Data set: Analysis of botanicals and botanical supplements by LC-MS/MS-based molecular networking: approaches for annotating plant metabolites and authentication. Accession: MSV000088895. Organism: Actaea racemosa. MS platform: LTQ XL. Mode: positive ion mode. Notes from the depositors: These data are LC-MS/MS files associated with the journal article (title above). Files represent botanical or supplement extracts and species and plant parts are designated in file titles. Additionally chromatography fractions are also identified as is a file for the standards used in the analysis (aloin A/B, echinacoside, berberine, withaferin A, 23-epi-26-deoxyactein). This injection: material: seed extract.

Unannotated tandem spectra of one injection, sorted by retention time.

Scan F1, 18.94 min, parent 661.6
  361.4   7
  379.5   19
  397.3   18
  415.4   11
  433.5   24
  451.5   45
  469.5   13
  485.5   16
  493.4   18
  511.5   65
  529.5   82
  583.6   56
  589.5   8
  601.6   36
  603.5   8
  607.6   13
  643.4   100
  661.6   15

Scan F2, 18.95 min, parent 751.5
  381.5   5
  418.5   5
  435.5   6
  436.5   9
  453.6   5
  618.6   6
  619.7   9
  647.6   13
  655.6   10
  665.7   11
  672.7   13
  673.6   17
  683.6   100
  690.5   7
  691.5   22
  707.6   19
  732.5   5
  733.6   8

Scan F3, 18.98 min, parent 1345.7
  623.6   23
  624.6   22
  683.5   100
  684.6   96

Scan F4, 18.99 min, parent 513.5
  221.2   5
  339.4   8
  359.6   5
  361.4   4
  363.5   8
  379.4   7
  381.4   32
  395.5   6
  399.5   24
  413.5   5
  417.5   14
  429.5   5
  435.5   100
  439.9   9
  453.5   82
  477.6   7
  483.7   4
  495.5   40

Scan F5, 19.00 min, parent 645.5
  361.4   3
  379.4   3
  381.4   7
  399.5   7
  417.5   27
  434.5   3
  435.5   58
  452.6   4
  453.5   24
  477.6   14
  495.4   43
  513.5   16
  520.6   4
  531.6   9
  567.6   16
  584.7   5
  585.5   100
  627.6   33

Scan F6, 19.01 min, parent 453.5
  183.0   6
  197.2   5
  233.1   6
  253.2   9
  271.4   12
  319.3   9
  337.4   11
  345.4   5
  347.5   5
  351.5   8
  363.4   7
  365.5   7
  381.4   10
  383.4   8
  407.5   7
  417.5   15
  425.5   14
  435.4   100

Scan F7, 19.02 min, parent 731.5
  381.6   3
  399.5   4
  417.5   9
  435.5   21
  453.5   28
  495.6   5
  513.6   4
  617.6   4
  652.9   3
  653.6   11
  671.5   100
  686.6   9
  687.6   7
  712.6   5
  713.5   10

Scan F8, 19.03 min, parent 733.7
  417.4   2
  419.6   7
  435.5   7
  436.6   8
  437.5   13
  453.4   8
  454.4   9
  455.6   19
  497.6   5
  515.5   4
  619.6   4
  655.5   20
  671.6   5
  672.9   17
  673.6   100
  689.7   4
  715.5   23

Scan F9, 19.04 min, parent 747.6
  219.1   4
  379.4   8
  397.5   10
  415.5   8
  433.4   17
  451.4   15
  469.5   12
  633.4   39
  651.6   5
  661.6   6
  669.4   43
  685.7   14
  687.6   100
  701.5   16
  703.7   20
  725.3   20
  728.9   4
  729.7   35

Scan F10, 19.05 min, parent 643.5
  257.1   4
  275.4   2
  317.4   3
  331.4   2
  335.5   2
  359.4   3
  377.4   4
  397.6   6
  415.5   18
  433.5   33
  451.4   31
  475.5   23
  493.4   28
  511.5   6
  529.5   3
  565.5   15
  583.5   100
  625.5   72

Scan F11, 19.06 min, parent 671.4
  201.1   7
  219.0   4
  233.2   4
  253.2   4
  363.5   3
  365.4   5
  389.5   5
  417.6   14
  435.4   85
  453.4   100
  477.5   6
  495.4   3
  609.5   5
  627.6   52
  635.6   4
  639.6   5
  653.6   15
  657.2   3

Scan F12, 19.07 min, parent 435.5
  145.0   9
  201.2   13
  239.3   9
  247.3   11
  253.3   20
  277.3   11
  311.5   12
  319.4   17
  333.5   16
  337.3   15
  345.6   9
  347.2   12
  351.4   10
  363.4   15
  365.5   27
  399.4   9
  407.6   24
  417.4   100

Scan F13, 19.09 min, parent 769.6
  491.5   7
  533.6   4
  551.6   38
  623.7   3
  647.6   11
  665.6   24
  683.5   3
  691.6   5
  707.6   15
  709.6   14
  725.7   100
  751.6   13

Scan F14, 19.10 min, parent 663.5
  381.4   13
  397.5   5
  417.5   5
  435.4   14
  453.5   35
  495.7   7
  513.6   19
  531.5   7
  551.8   6
  585.3   20
  585.9   10
  603.8   7
  619.6   7
  627.6   6
  633.7   5
  645.6   100
  647.0   5
  663.6   12

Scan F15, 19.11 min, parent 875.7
  511.7   3
  553.6   8
  571.6   9
  667.6   3
  726.7   4
  727.7   14
  753.5   4
  769.6   21
  770.9   4
  771.7   24
  779.5   4
  787.7   43
  789.7   6
  797.8   14
  813.7   31
  815.5   83
  831.7   84
  857.6   100

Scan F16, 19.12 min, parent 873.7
  509.6   5
  551.6   3
  569.6   9
  665.6   3
  707.6   3
  725.7   14
  751.6   7
  767.8   3
  769.6   34
  785.6   8
  795.6   14
  811.7   3
  813.6   100
  829.7   14
  837.5   2
  855.7   11

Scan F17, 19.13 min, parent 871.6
  489.5   6
  507.5   37
  549.4   7
  567.5   51
  663.7   4
  705.7   7
  723.6   26
  741.7   5
  749.6   8
  765.6   12
  767.6   42
  783.6   23
  785.5   4
  793.7   15
  809.6   5
  811.6   91
  827.7   100
  853.6   20

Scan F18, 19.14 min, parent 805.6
  569.6   8
  587.6   8
  701.6   3
  719.6   9
  725.5   2
  743.7   66
  761.6   79
  787.6   100

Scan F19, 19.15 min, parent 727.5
  413.5   3
  431.5   3
  449.6   3
  473.5   3
  491.6   7
  509.5   90
  623.5   8
  641.7   9
  649.6   3
  665.6   12
  667.5   28
  683.6   100
  709.5   42

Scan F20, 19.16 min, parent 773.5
  433.4   2
  451.4   7
  495.5   2
  537.5   4
  555.6   11
  651.8   6
  669.6   18
  695.6   5
  709.8   3
  711.5   24
  713.6   13
  729.6   85
  753.6   2
  755.6   100

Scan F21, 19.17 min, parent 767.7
  259.1   3
  471.4   27
  531.5   100
  549.6   9
  663.6   10
  681.7   12
  707.5   10
  723.7   89

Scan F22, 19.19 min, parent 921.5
  553.6   3
  789.6   3
  799.8   2
  805.4   3
  817.7   6
  835.5   3
  859.7   100
  877.7   99
  903.6   94

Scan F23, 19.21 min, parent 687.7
  397.4   3
  433.5   4
  451.5   6
  469.6   5
  529.5   5
  555.6   2
  625.6   5
  626.9   19
  627.6   100
  628.6   6
  643.6   4
  669.6   11
  687.8   3

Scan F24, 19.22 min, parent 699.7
  639.6   100
  640.7   3
  641.5   2
  669.6   27
  670.5   6
  681.6   7
  684.6   16
  685.7   3

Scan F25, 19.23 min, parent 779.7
  553.6   4
  569.7   4
  649.6   5
  653.7   13
  670.9   6
  683.8   8
  693.5   48
  725.7   5
  727.5   19
  728.3   7
  735.5   17
  737.2   4
  743.7   12
  753.6   11
  757.8   100
  769.5   12
  770.5   9
  771.7   12

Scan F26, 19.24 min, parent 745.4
  509.5   12
  527.5   28
  605.7   2
  641.6   9
  659.8   4
  663.7   3
  667.5   6
  683.6   33
  684.5   7
  685.6   24
  687.6   3
  700.8   7
  701.7   100
  726.6   4
  727.6   74

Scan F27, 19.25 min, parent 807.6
  603.5   4
  623.7   4
  639.7   14
  661.7   2
  663.4   2
  681.7   57
  703.6   7
  721.6   100
  747.4   5
  763.5   55
  785.5   3
  788.8   2
  789.7   3

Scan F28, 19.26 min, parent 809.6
  583.7   2
  605.6   2
  625.7   9
  641.6   17
  663.7   2
  665.5   2
  683.6   45
  705.6   7
  723.6   90
  749.6   3
  751.5   3
  765.6   100
  787.5   5

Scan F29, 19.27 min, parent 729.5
  415.5   3
  433.5   5
  451.6   4
  475.5   6
  493.5   9
  511.5   3
  607.7   3
  625.6   8
  651.6   6
  667.6   13
  669.5   16
  684.6   7
  685.6   58
  711.5   100

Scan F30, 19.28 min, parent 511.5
  227.2   4
  267.2   3
  295.9   5
  317.4   4
  335.4   3
  337.5   4
  361.3   7
  377.5   4
  379.4   10
  395.3   4
  397.5   6
  405.4   3
  415.5   10
  433.4   52
  435.4   4
  451.4   100
  475.6   6
  493.4   48
